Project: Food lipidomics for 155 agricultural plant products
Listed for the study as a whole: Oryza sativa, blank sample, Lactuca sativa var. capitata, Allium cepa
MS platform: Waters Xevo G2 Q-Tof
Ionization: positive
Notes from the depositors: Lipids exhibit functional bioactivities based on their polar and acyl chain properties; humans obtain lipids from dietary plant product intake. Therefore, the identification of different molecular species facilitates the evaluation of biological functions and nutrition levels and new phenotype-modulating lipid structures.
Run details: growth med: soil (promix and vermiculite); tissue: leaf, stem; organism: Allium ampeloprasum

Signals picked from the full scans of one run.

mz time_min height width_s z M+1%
933.9209 11.48 4.6e2 3 - -
139.1228 11.48 2.9e2 3 - -
392.2854 11.49 6.9e2 7 - -
714.5133 11.49 4.9e2 5 - -
279.1534 11.49 3.5e2 2 - -
758.5745 11.49 3.1e2 2 - -
158.1502 11.49 3.0e2 1 - -
169.1291 11.49 2.9e2 3 - -
241.1978 11.50 3.8e2 2 - -
207.1546 11.50 2.7e2 3 - -
871.5843 11.50 6.8e2 3 - -
129.1035 11.50 4.4e2 5 - -
932.9122 11.51 5.0e2 8 - -
933.9354 11.51 3.7e2 4 - -
695.4683 11.51 3.1e2 2 - -
536.4271 11.52 3.0e2 2 - -
219.1791 11.52 2.8e2 2 - -
722.7671 11.52 3.1e2 2 - -
758.5620 11.52 3.0e2 3 - -
149.9320 11.52 1.1e3 15 - -
111.1199 11.52 2.9e2 2 - -
758.5930 11.52 2.7e2 2 - -
190.9574 11.53 8.2e2 5 - -
690.5021 11.53 7.3e2 5 - -
895.5515 11.53 4.1e2 3 - -
170.1263 11.53 8.4e2 5 - -
712.4844 11.53 3.0e2 2 - -
111.0931 11.54 4.6e2 1 - -
893.5349 11.54 4.6e2 3 - -
782.5840 11.54 3.2e2 2 - -
170.1298 11.54 1.1e3 26 - -
716.5188 11.55 2.9e2 5 - -
188.9592 11.56 9.9e2 16 - -
209.0820 11.56 4.2e2 2 - -
279.1618 11.56 3.9e2 2 - -
872.5583 11.56 6.8e2 1 - -
139.1228 11.57 3.2e2 2 - -
392.2922 11.57 5.8e2 5 - -
722.7741 11.57 4.7e2 2 - -
748.8014 11.57 3.8e2 2 - -
782.5626 11.57 3.7e2 6 - -
691.5062 11.57 3.1e2 1 - -
871.5608 11.58 7.8e2 4 - -
688.4943 11.58 3.5e2 8 - -
169.1326 11.58 2.8e2 2 - -
427.3747 11.58 3.7e2 2 - -
413.2663 11.58 3.1e2 2 - -
279.1586 11.59 4.4e2 3 - -
871.5849 11.59 6.2e2 3 - -
118.0866 11.59 5.2e2 1 - -
893.5455 11.60 6.9e2 4 - -
688.4824 11.60 3.4e2 2 - -
722.7664 11.60 3.2e2 2 - -
894.5490 11.61 3.6e2 4 1 61
782.5760 11.61 3.0e2 1 - -
392.2845 11.62 3.5e2 3 - -
536.4309 11.62 3.5e2 3 - -
207.1617 11.62 3.4e2 2 - -
167.0320 11.62 2.8e2 4 - -
872.5871 11.63 5.0e2 4 - -
690.5033 11.63 3.7e2 2 - -
338.3342 11.64 3.0e2 2 - -
872.6072 11.65 3.9e2 2 - -
758.5439 11.66 3.6e2 2 - -
139.1237 11.67 2.7e2 1 - -
147.9335 11.68 1.0e3 6 - -
872.5705 11.68 4.3e2 3 - -
759.5624 11.68 3.0e2 2 - -
892.5183 11.68 2.8e2 1 - -
688.4933 11.68 3.9e2 2 - -
691.5085 11.69 5.6e2 1 - -
758.5664 11.69 3.4e2 3 - -
449.3363 11.69 3.3e2 2 - -
118.0844 11.69 7.0e2 1 - -
279.1617 11.70 5.9e2 4 - -
171.1513 11.70 3.8e2 4 - -
1023.9660 11.70 3.2e2 3 - -
871.5750 11.71 7.4e2 9 - -
690.5165 11.71 4.0e2 2 - -
714.5103 11.71 5.1e2 6 - -
167.0360 11.72 3.8e2 5 - -
338.3455 11.72 3.2e2 4 - -
715.5131 11.73 3.4e2 3 - -
338.3515 11.73 3.2e2 2 - -
171.1552 11.73 3.0e2 3 - -
199.1647 11.74 3.7e2 2 - -
1024.9578 11.74 3.3e2 2 - -
111.0941 11.74 3.2e2 3 - -
695.4698 11.74 2.8e2 3 - -
716.5121 11.74 2.7e2 5 - -
149.9317 11.74 1.1e3 21 - -
199.1722 11.74 5.2e2 3 - -
392.2786 11.74 4.1e2 2 - -
241.2081 11.74 2.7e2 2 - -
690.5040 11.74 6.3e2 5 - -
782.5737 11.74 2.9e2 3 - -
188.9597 11.75 7.5e2 4 - -
207.1534 11.75 3.7e2 1 - -
129.1034 11.75 3.4e2 3 - -
198.1591 11.75 3.1e2 2 - -
872.5795 11.76 4.3e2 5 - -
758.5708 11.76 3.3e2 2 - -
241.2020 11.77 4.7e2 1 - -
688.4790 11.77 4.3e2 3 - -
111.0910 11.77 3.6e2 4 - -
688.4993 11.79 3.5e2 4 - -
427.3680 11.79 3.2e2 2 - -
691.4942 11.79 2.9e2 3 - -
893.5386 11.81 3.8e2 1 - -
139.1247 11.82 4.1e2 1 - -
872.5947 11.82 5.2e2 2 - -
338.3428 11.83 3.7e2 2 - -
756.5522 11.83 3.4e2 2 - -
209.0818 11.83 2.8e2 2 - -
872.5761 11.84 5.0e2 3 1 50
188.9599 11.84 6.9e2 2 - -
241.2029 11.84 5.5e2 3 - -
111.0928 11.85 3.1e2 5 - -
871.5693 11.86 1.1e3 3 - -
169.1279 11.86 7.7e2 2 - -
171.1442 11.86 4.3e2 3 - -
167.0338 11.87 4.6e2 7 - -
207.1524 11.87 3.4e2 2 - -
339.3390 11.87 2.7e2 2 - -
338.3460 11.87 2.7e2 2 - -
782.5565 11.88 5.4e2 3 - -
392.2916 11.88 6.1e2 2 - -
188.9639 11.88 5.8e2 2 - -
758.5524 11.88 3.7e2 1 - -
129.1065 11.89 2.9e2 3 - -
427.3731 11.89 3.1e2 4 - -
695.4483 11.91 3.3e2 2 - -
894.5161 11.91 2.8e2 2 - -
279.1632 11.91 6.6e2 1 - -
714.5053 11.91 4.0e2 6 - -
209.0844 11.92 3.1e2 4 - -
712.4940 11.92 3.0e2 4 - -
893.5412 11.92 8.3e2 2 - -
167.0339 11.92 5.9e2 1 - -
871.5851 11.92 4.3e2 2 - -
228.1976 11.92 2.7e2 2 - -
873.5844 11.92 2.7e2 1 - -
170.1311 11.93 8.5e2 3 - -
111.0911 11.93 3.9e2 2 - -
149.0238 11.94 1.0e3 14 - -
970.9618 11.94 4.0e2 1 - -
131.0347 11.94 3.8e2 2 - -
171.1484 11.94 3.5e2 4 - -
129.1011 11.95 5.6e2 4 - -
279.1611 11.95 4.5e2 4 - -
782.5612 11.96 3.0e2 3 - -
170.1297 11.97 1.4e3 10 - -
688.4906 11.97 3.6e2 2 - -
894.5563 11.98 4.4e2 2 - -
279.1569 11.98 2.9e2 2 - -
690.5009 11.98 5.6e2 2 - -
893.5338 11.98 4.5e2 4 - -
188.9574 11.99 1.0e3 5 - -
758.5686 11.99 4.4e2 3 - -
111.0930 12.00 3.0e2 3 - -
188.2053 12.01 3.6e2 2 - -
714.5093 12.01 7.6e2 2 - -
894.5416 12.01 3.1e2 2 - -
689.4863 12.02 2.6e2 5 - -
716.5145 12.03 3.7e2 1 - -
871.5729 12.04 6.9e2 4 - -
129.0985 12.05 4.9e2 1 - -
895.5119 12.05 3.4e2 2 - -
691.5223 12.05 2.9e2 3 - -
219.1757 12.05 2.7e2 2 - -
690.5079 12.07 6.3e2 4 - -
871.5877 12.07 6.0e2 2 - -
171.1484 12.07 6.0e2 2 - -
149.9361 12.07 5.1e2 5 - -
714.4966 12.07 4.5e2 5 - -
167.0327 12.07 4.4e2 5 - -
536.4407 12.08 4.3e2 2 - -
338.3390 12.08 5.0e2 3 - -
279.1585 12.09 5.2e2 4 - -
111.0926 12.09 4.3e2 1 - -
758.5847 12.09 2.8e2 3 - -
149.9305 12.09 8.4e2 2 - -
279.0900 12.09 3.2e2 2 - -
1130.8074 12.10 3.0e2 4 2 73
716.5254 12.10 2.7e2 2 - -
714.5060 12.11 5.4e2 6 1 44
163.1355 12.11 3.6e2 2 - -
893.5585 12.11 3.4e2 2 - -
118.0882 12.12 5.4e2 3 - -
392.2891 12.12 3.4e2 5 - -
313.2729 12.12 2.7e2 2 - -
427.3776 12.12 3.4e2 1 - -
188.9611 12.13 8.2e2 2 - -
895.5641 12.13 2.8e2 3 - -
129.1007 12.14 5.7e2 3 - -
167.0368 12.14 4.1e2 1 - -
758.5693 12.14 3.9e2 2 - -
130.0509 12.14 3.6e2 2 - -
199.1741 12.14 3.5e2 2 - -
893.5427 12.15 5.5e2 6 - -
